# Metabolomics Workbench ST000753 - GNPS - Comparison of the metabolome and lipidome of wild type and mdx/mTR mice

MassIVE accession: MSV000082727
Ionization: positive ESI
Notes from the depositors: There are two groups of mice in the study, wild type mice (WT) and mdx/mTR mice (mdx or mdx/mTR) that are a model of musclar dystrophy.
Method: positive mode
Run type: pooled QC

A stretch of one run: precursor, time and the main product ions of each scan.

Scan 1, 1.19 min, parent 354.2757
88.1118 69
103.0767 14
159.1198 6
253.1462 8
271.9382 13
301.2648 8
319.2669 13
337.1718 13
337.1894 9
337.2155 5
337.2470 8
337.2673 7
337.2867 22
354.2758 100

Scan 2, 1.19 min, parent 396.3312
88.1163 6
89.0607 6
102.1235 5
133.0855 11
177.1083 5
229.2158 6
239.1488 27
273.2443 4
361.2748 6
379.3022 84
396.3267 100

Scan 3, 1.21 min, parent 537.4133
279.2348 8
389.3485 4
394.0929 7
405.3000 7
450.1519 7
465.3611 6
484.3825 6
501.3979 32
502.3960 30
519.3628 7
519.3986 44
520.2370 37
520.4059 10
537.4102 100

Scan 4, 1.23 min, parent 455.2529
59.0629 43
119.0859 4
263.1332 2
279.1203 3
284.1828 3
395.3513 3
397.1912 2
401.3529 4
419.3451 3
437.3639 2
455.2521 100

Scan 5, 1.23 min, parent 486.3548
88.1132 36
389.3629 7
397.3335 4
397.3509 5
399.2519 6
405.3693 21
415.3526 22
415.3741 4
433.3676 21
451.3718 14
469.2623 5
469.3233 4
469.3843 23
486.3567 100

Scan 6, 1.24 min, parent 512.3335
104.1102 3
184.0740 11
327.2008 6
406.3748 3
441.3422 3
441.3717 6
459.3785 9
468.3530 4
477.3673 5
477.3938 19
494.3245 8
495.3552 5
495.3985 12
512.3336 100

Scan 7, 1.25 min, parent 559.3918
104.1072 13
499.2092 5
499.2291 11
500.2229 100
559.3943 89

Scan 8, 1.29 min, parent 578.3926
184.0728 13
502.3293 6
520.3394 100
578.3906 15

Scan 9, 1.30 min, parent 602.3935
184.0724 10
526.3286 5
544.3403 100
602.3911 15

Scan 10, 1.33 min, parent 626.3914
184.0725 6
550.3267 6
568.3401 100
626.3873 15

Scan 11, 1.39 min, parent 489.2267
59.0631 25
105.0716 2
119.0871 1
120.0894 1
249.1109 2
282.1383 2
369.1642 4
416.2141 4
430.2606 1
431.1890 1
472.2693 3
472.2802 2
489.2290 100

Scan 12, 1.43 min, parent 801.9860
483.2468 20
518.3199 7
520.3403 4
542.3208 100
558.3091 4
566.3204 10
801.9832 44

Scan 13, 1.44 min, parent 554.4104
184.0727 35
496.3401 100

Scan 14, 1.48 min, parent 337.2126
59.0627 100
337.2141 65

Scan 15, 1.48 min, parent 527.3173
59.0627 13
104.1058 4
219.1691 3
240.0988 3
313.2696 3
337.2635 3
426.1542 3
467.2679 3
468.2654 4
468.2883 8
497.7744 4
497.7876 2
502.3423 4
527.3203 100

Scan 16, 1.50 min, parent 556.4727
89.0603 9
133.0849 20
177.1122 12
184.0727 8
327.2056 5
371.2279 100
379.2821 5
391.3572 8
485.3974 5
497.3502 9
498.3420 44
503.4077 22
521.4192 86
539.4220 51

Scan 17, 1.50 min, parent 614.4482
184.0719 6
335.2035 3
336.1281 17
478.3430 4
496.3358 18
496.3537 3
497.3416 9
554.2639 5
554.3121 8
561.4562 3
570.3723 4
576.2797 5
597.4678 9
614.4410 100

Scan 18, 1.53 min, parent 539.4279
391.3560 9
393.3742 6
405.3581 5
405.3734 4
407.3185 4
467.3687 5
467.3862 5
485.3936 14
486.3988 5
503.4142 43
504.4195 19
521.4201 100
522.4218 11
539.4335 54

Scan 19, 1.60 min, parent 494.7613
86.0988 10
184.0733 100
228.9973 16
458.3678 34
464.2527 35
473.2903 23
476.3752 58
477.3445 12
477.3975 18

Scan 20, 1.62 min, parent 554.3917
184.0733 13
478.3297 8
496.3391 100
554.3934 13

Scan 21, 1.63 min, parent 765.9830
459.2463 22
518.3200 100
765.9870 29

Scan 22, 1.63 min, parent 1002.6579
496.3381 5
518.3197 3
534.2959 1
991.6722 20
999.4529 1
1002.6558 100

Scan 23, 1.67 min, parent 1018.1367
104.1074 1
184.0723 4
478.3239 1
496.3386 13
497.3403 1
504.3463 1
518.3176 1
522.3549 9
523.3666 1
625.4443 1
941.4877 1
991.6982 1
1018.1354 100

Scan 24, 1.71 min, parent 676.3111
262.0827 5
513.1881 23
616.1769 33
616.2897 100
676.3161 11

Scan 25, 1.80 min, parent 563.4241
247.1665 1
339.2504 24
504.2379 2
563.4285 100

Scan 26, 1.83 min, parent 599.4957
59.0628 11
104.1044 3
319.1967 34
321.2439 2
337.2169 2
485.2732 2
526.2947 8
558.3450 2
599.4933 100

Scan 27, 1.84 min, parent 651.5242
59.0631 7
104.1027 1
184.0721 1
325.2113 1
349.1987 2
349.2163 4
351.0883 1
372.3488 1
485.2452 1
522.3566 5
523.3686 1
544.3382 4
651.5288 100

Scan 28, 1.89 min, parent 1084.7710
544.3353 100
1084.7731 79

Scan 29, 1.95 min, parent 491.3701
165.0297 5
183.0431 9
211.1298 7
229.0022 30
239.1635 4
379.1044 5
435.1700 86
491.3674 100

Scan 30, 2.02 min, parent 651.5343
59.0623 9
163.1058 1
184.0719 2
219.1720 3
532.3331 2
533.3329 2
534.3206 2
539.1845 2
593.4744 1
595.2600 7
595.2750 2
634.3854 2
649.4687 2
651.5284 100

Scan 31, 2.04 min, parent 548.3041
119.0856 37
133.0648 8
184.0733 6
263.1279 13
307.1174 5
397.2010 16
411.1798 9
489.2357 9
531.2734 100
548.3057 59

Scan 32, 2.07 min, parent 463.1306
149.0451 10
207.0328 37
223.0658 63
248.9876 8
265.0133 9
267.0015 12
281.0514 100
297.0811 40
341.0315 8
355.0702 35
371.0998 42
445.1129 20
445.1385 9
463.1336 23

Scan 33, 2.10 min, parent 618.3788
88.1133 26
531.2757 3
618.3791 100

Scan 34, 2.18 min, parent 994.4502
377.0901 14
433.1537 35
489.2134 100
506.2429 47
546.3456 16
865.2948 7
865.3214 9
921.3747 10
977.4182 6
977.4425 6
994.4575 70

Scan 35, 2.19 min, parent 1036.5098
397.1994 5
531.2747 100
548.2976 51
1036.5121 48

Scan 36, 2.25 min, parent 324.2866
97.0692 6
113.0635 27
149.0190 70
191.1775 22
205.0872 45
279.1572 32
289.1576 65
289.2541 49
307.1743 33
307.2040 100
307.2466 66
307.2716 83

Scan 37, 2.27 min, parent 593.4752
279.2330 2
295.1912 3
296.1944 5
339.2493 3
403.3589 2
521.4411 3
540.4452 3
552.4420 15
557.4448 3
557.4651 3
558.4603 8
575.4675 16
576.4589 7
593.4716 100

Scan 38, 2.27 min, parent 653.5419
59.0634 8
184.0704 1
295.1944 6
296.2007 4
356.2217 2
551.4263 1
551.4514 2
552.4492 12
593.2950 2
593.4364 2
612.4431 1
612.4736 2
651.4714 1
653.5443 100

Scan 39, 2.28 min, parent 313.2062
91.0540 34
149.0220 42
205.0843 19
281.2526 5
294.2664 4
295.1931 100
313.2108 13

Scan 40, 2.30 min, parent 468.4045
263.2377 5
283.1829 6
291.2336 6
293.2514 5
379.3305 5
387.3568 5
391.3541 19
397.3430 9
405.3723 32
415.3595 100
427.2963 5
433.3712 68
451.3803 35
468.4005 60

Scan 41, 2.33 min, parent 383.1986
83.0491 3
119.0869 5
147.0818 2
159.0249 3
197.0842 2
211.0519 2
301.1420 25
301.2174 6
319.2624 2
323.1754 4
327.1460 2
333.2703 3
365.3202 3
383.2004 100

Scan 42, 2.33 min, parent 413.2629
59.0629 2
59.0730 1
135.0011 2
135.0773 1
279.1199 2
295.1912 5
296.2017 1
301.1404 7
354.2318 1
363.3226 2
395.3364 3
396.3205 4
413.2657 100

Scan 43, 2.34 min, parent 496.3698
89.0616 9
104.1074 22
125.0002 6
133.0859 17
177.1104 9
184.0725 79
239.1499 5
258.1085 5
283.1749 100
313.2721 6
478.3270 29
479.3933 36
494.7543 4

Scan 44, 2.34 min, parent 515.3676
59.0629 6
172.0318 3
247.1660 9
265.1786 16
273.1834 9
291.1839 5
301.1349 5
411.1772 6
426.3831 5
434.3855 5
462.4105 5
479.4147 5
498.4403 4
515.3678 100

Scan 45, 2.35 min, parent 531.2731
119.0855 31
133.0641 6
235.1483 3
243.0999 2
263.1272 5
279.1135 2
307.1180 3
342.3097 1
397.2020 8
411.1801 6
428.2983 2
471.2966 3
472.3077 13
531.2752 100

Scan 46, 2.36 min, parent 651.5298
59.0628 9
184.0728 44
185.0728 5
294.0195 2
524.3993 3
546.3743 3
562.3193 3
632.5470 4
634.3127 9
634.3578 4
634.3782 3
634.4173 3
649.3986 4
651.5332 100

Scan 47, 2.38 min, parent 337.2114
59.0620 100
279.0976 6
337.2133 63

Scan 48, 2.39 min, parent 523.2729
59.0636 11
184.0723 15
185.0753 4
403.2130 3
463.2157 5
463.2770 2
487.4175 6
505.3393 2
505.3644 6
505.4229 12
505.4565 2
506.3459 3
506.3672 9
523.2745 100

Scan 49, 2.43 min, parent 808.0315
487.2798 20
546.3545 100
808.0355 30

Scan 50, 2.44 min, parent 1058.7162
524.3699 4
546.3517 2
797.0469 1
1047.7299 19
1058.7214 100

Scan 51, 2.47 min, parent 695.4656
59.0627 13
104.1075 7
554.3361 100
562.3206 5
580.5398 18
605.1940 5
664.2686 4
695.4628 36

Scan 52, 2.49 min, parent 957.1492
104.1073 4
487.2815 5
546.3530 35
547.3531 2
562.3260 2
786.4843 2
816.0154 17
901.4691 3
957.1467 100

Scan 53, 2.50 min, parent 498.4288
89.0617 2
133.0867 6
177.1112 3
178.1132 3
283.1782 11
284.1798 17
285.1802 19
372.9631 3
444.3930 2
462.3953 3
463.3840 4
481.3972 14
481.4219 5
498.4276 100

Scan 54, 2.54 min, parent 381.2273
321.2102 100
363.3303 5

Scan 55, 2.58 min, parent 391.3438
149.0231 100
167.0341 16
195.1209 9
251.0440 4
279.1598 9
309.2093 6
391.3494 15

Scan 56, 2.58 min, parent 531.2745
119.0863 45
133.0647 9
235.1485 3
263.1287 7
307.1161 5
397.1997 11
411.1833 7
531.2755 100

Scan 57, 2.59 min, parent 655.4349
526.1854 9
581.2444 10
582.2470 31
637.3073 5
638.3089 100

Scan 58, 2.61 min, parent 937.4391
301.1412 37
659.2878 100
937.4399 100

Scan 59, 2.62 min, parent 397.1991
107.0888 5
119.0853 39
133.0660 8
133.0937 3
135.0815 8
145.0978 2
175.1060 3
263.1335 23
333.2755 5
365.3076 6
379.3156 5
397.2031 100

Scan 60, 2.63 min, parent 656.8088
525.1829 5
527.1837 6
581.2412 34
582.2474 7
583.2478 30
637.3052 100
639.3120 93
648.2980 5
654.3339 14
656.8076 33

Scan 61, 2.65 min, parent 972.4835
581.2417 14
637.3044 100
654.3313 38
972.4804 31

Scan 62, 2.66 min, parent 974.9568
581.2436 11
637.3055 100
638.3077 7
639.3114 7
654.3309 23
659.2864 71
966.4459 6
974.9593 91

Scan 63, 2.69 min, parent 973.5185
581.2412 13
582.2457 9
637.3069 100
638.3096 86
639.3115 26
654.3306 35
655.3345 29
656.3405 8

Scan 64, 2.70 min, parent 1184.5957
397.2020 5
531.2752 100
548.2993 9
637.3036 17
654.3314 7
1184.6018 63

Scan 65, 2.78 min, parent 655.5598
526.1851 6
581.2450 5
582.2468 29
638.3106 100
655.5638 19

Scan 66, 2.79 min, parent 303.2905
59.0687 11
88.1114 28
107.0713 100
268.2057 24

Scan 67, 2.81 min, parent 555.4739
59.0620 16
223.0591 3
266.9969 4
267.9941 3
282.0513 4
355.0727 6
356.0695 13
371.1006 7
372.0986 13
421.1910 2
495.3348 3
520.4449 4
538.4631 3
555.4706 100

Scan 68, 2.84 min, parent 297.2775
121.0264 6
149.0226 100
150.0263 93
205.0857 20
206.0876 35
279.2359 7
279.2796 6
280.1631 43
297.2791 77

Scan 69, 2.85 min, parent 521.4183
59.0643 3
223.1652 4
279.2253 3
280.2331 4
377.2638 2
391.2909 3
467.3825 5
468.3886 12
485.4108 5
486.4048 7
489.3987 3
503.4067 21
504.4161 32
521.4174 100

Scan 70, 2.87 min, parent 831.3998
301.1417 9
553.2554 100
813.5569 4
831.4010 25

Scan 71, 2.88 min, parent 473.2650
59.0625 17
88.1151 2
195.0341 1
406.3417 1
413.2746 2
430.2920 1
473.2677 100

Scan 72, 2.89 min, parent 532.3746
119.0855 61
120.0880 19
133.0635 13
134.0675 6
235.1481 6
236.1511 5
263.1265 5
264.1304 8
307.1183 6
308.1177 5
398.1986 23
412.1866 13
473.2960 37
532.3747 100

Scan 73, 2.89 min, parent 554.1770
207.0318 8
223.0628 24
266.9991 15
281.0496 20
297.0828 5
355.0699 67
371.1015 100
519.1347 5
537.1502 10
554.1720 27

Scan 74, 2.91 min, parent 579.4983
301.1389 100
561.4890 8
579.4919 39

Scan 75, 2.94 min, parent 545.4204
183.0424 11
229.0010 29
321.2340 4
379.1108 10
435.1698 94
527.4090 6
545.4160 100

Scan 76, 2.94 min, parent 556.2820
159.0808 9
223.0646 17
225.0608 11
281.0507 11
283.0508 12
355.0706 21
356.0715 15
357.0666 66
371.1023 39
372.1022 20
373.0999 100
539.1533 10
539.2533 90
556.2789 13

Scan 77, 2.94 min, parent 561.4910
59.0641 2
283.2265 2
349.2989 2
417.3944 3
419.3560 2
497.4100 2
502.2922 1
502.3008 2
525.4821 4
543.4755 12
544.3758 2
561.4842 100

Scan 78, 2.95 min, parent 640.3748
102.1291 21
361.3154 3
421.2629 4
499.3116 4
539.2535 8
593.4324 3
605.5153 2
623.4880 6
638.3369 7
640.3765 100

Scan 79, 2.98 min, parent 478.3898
88.1131 89
460.3779 5
478.3963 100

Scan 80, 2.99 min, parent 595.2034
59.0624 19
279.2220 2
317.1120 5
317.2069 2
542.4570 4
559.4691 2
560.4570 2
560.4867 6
577.4702 4
577.4880 1
578.4683 2
578.4921 1
578.5147 1
595.2031 100

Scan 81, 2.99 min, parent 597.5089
59.0625 35
219.1696 17
281.2457 40
317.2707 43
319.2211 10
455.1450 16
544.4700 22
561.4886 20
562.4861 100
579.4494 16
579.4893 35
579.5208 15
580.4985 38
597.5091 41

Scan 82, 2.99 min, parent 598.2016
59.0627 21
60.0668 1
60.0844 2
219.1683 4
281.0619 4
355.0627 3
371.1096 3
455.1296 8
456.1328 12
580.5211 7
598.1981 100

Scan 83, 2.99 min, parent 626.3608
88.1106 18
167.0722 19
348.2974 3
433.3449 7
433.3669 54
563.4730 5
573.4963 3
591.4474 7
609.3913 61
609.4465 11
626.3680 100

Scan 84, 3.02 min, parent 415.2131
59.0616 11
88.1187 11
97.0987 6
102.1267 8
119.0855 100
135.0870 6
295.1938 8
320.3167 20
333.2751 12
348.2977 13
354.9699 12
355.2492 6
366.3226 18
380.3707 6

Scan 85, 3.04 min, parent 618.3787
88.1127 21
184.0809 1
336.2171 2
337.2387 4
338.2324 3
340.2542 1
397.2096 1
435.1685 2
531.2844 4
583.2144 2
618.3712 100

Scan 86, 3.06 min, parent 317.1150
71.0831 3
83.0868 2
88.1161 2
119.0880 2
245.2194 5
246.2283 2
256.9583 12
263.2382 4
281.2407 10
281.2631 7
282.2434 2
299.2519 11
300.2703 6
317.1149 100

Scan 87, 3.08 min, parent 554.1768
207.0338 6
223.0635 24
266.9999 13
281.0523 16
297.0822 5
355.0696 58
371.1010 100
519.1401 7
537.1544 7
554.1786 26

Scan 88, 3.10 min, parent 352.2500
74.0980 100
149.0235 6
334.2914 5
334.3031 5
335.2267 7
335.2917 9
352.2497 70

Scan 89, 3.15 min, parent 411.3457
329.2442 38
351.3069 100
361.2940 5
379.3206 8
411.3506 13

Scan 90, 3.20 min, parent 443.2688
309.2101 55
323.2269 100
383.2494 29
443.2667 67

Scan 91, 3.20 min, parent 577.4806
279.2314 3
293.2485 3
391.3529 5
401.3389 3
405.3716 9
419.3808 4
435.3654 3
449.3678 4
463.3866 3
523.4500 8
541.4564 8
559.4760 64
577.4825 100
